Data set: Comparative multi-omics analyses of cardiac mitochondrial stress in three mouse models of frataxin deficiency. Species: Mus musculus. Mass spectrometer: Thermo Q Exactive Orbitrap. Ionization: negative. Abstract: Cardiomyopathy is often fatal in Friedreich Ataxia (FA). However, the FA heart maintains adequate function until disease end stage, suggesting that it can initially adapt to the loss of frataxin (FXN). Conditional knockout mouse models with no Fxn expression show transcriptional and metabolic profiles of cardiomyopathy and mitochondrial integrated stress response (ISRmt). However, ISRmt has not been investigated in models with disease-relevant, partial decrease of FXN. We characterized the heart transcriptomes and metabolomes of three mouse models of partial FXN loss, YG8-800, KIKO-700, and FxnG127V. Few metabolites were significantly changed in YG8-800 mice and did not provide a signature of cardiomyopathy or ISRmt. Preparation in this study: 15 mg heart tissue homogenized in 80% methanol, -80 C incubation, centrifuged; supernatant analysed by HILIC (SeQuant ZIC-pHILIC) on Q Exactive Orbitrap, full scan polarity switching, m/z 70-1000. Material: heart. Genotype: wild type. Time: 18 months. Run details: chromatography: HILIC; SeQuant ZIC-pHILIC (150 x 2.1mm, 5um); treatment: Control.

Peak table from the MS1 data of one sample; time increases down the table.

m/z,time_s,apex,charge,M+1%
246.042,572,4.7e4,-,-
178.973,572,2.8e4,-,-
149.990,572,2.5e4,-,-
236.078,574,3.9e4,-,-
288.909,574,3.4e4,-,-
345.016,574,3.3e4,-,-
210.932,575,2.0e5,-,-
152.996,575,2.7e4,-,-
455.097,576,6.2e4,-,-
135.945,576,4.5e4,-,-
253.093,576,4.4e4,-,-
146.082,576,3.4e4,-,-
137.010,576,3.3e4,-,-
134.895,578,1.2e5,-,-
275.054,578,8.3e4,-,-
302.073,578,3.8e4,-,-
124.972,578,2.5e4,-,-
277.051,578,2.4e4,-,-
806.132,579,1.5e5,1,34
137.987,579,1.3e5,-,-
294.069,579,1.0e5,-,-
204.088,579,9.9e4,-,-
234.047,579,5.6e4,-,-
354.077,579,4.0e4,-,-
376.071,579,3.4e4,-,-
806.632,579,2.6e4,-,-
109.029,579,2.6e4,-,-
232.999,579,2.5e4,-,-
140.986,580,2.1e5,-,-
937.201,580,8.5e4,1,35
149.988,580,4.8e4,-,-
232.094,580,3.5e4,-,-
305.096,580,3.3e4,-,-
959.182,580,2.8e4,-,-
372.971,580,2.8e4,-,-
365.117,581,8.6e4,-,-
341.072,581,4.9e4,-,-
406.902,581,3.8e4,-,-
312.130,581,3.7e4,-,-
139.007,581,2.9e4,-,-
250.021,581,2.7e4,-,-
134.025,581,2.7e4,-,-
268.050,581,2.7e4,-,-
413.080,581,2.5e4,-,-
188.021,583,2.3e5,-,-
152.044,583,1.0e5,-,-
454.241,583,7.2e4,-,-
190.018,583,6.0e4,-,-
87.131,583,5.2e4,-,-
308.099,583,4.9e4,-,-
240.055,583,4.2e4,-,-
136.892,583,3.8e4,-,-
589.217,583,3.5e4,-,-
189.031,583,2.7e4,-,-
240.081,583,2.6e4,-,-
259.130,583,2.6e4,-,-
391.571,584,3.0e5,2,27
274.177,584,2.4e5,1,14
436.165,584,1.7e5,1,12
341.150,584,1.3e5,-,-
392.167,584,7.9e4,-,-
215.039,584,7.6e4,-,-
163.061,584,5.0e4,-,-
343.122,584,4.6e4,-,-
228.051,584,3.5e4,-,-
124.004,585,1.5e5,-,-
203.104,585,1.3e5,-,-
211.084,585,1.0e5,-,-
545.253,585,7.1e4,-,-
540.217,585,3.8e4,-,-
431.142,585,2.5e4,-,-
419.178,586,3.4e5,1,15
118.051,586,2.1e5,-,-
294.993,586,1.3e5,-,-
414.171,586,7.2e4,-,-
676.322,586,7.1e4,-,-
293.997,586,4.2e4,-,-
379.069,586,3.6e4,-,-
119.031,586,3.5e4,-,-
304.027,586,2.9e4,-,-
177.032,586,2.7e4,-,-
130.023,587,1.6e5,-,-
119.038,587,7.2e4,-,-
118.918,587,5.9e4,-,-
240.112,587,3.9e4,-,-
807.392,587,3.2e4,-,-
149.010,587,3.2e4,-,-
304.981,587,2.7e4,-,-
149.045,589,2.3e5,-,-
141.980,589,1.8e5,-,-
293.069,589,1.7e5,-,-
284.117,589,1.3e5,-,-
162.041,589,8.4e4,-,-
88.018,589,7.1e4,-,-
245.043,589,6.6e4,-,-
911.443,589,4.6e4,-,-
157.014,589,3.7e4,-,-
176.046,589,3.0e4,-,-
306.077,589,2.8e4,-,-
310.115,590,2.7e5,1,10
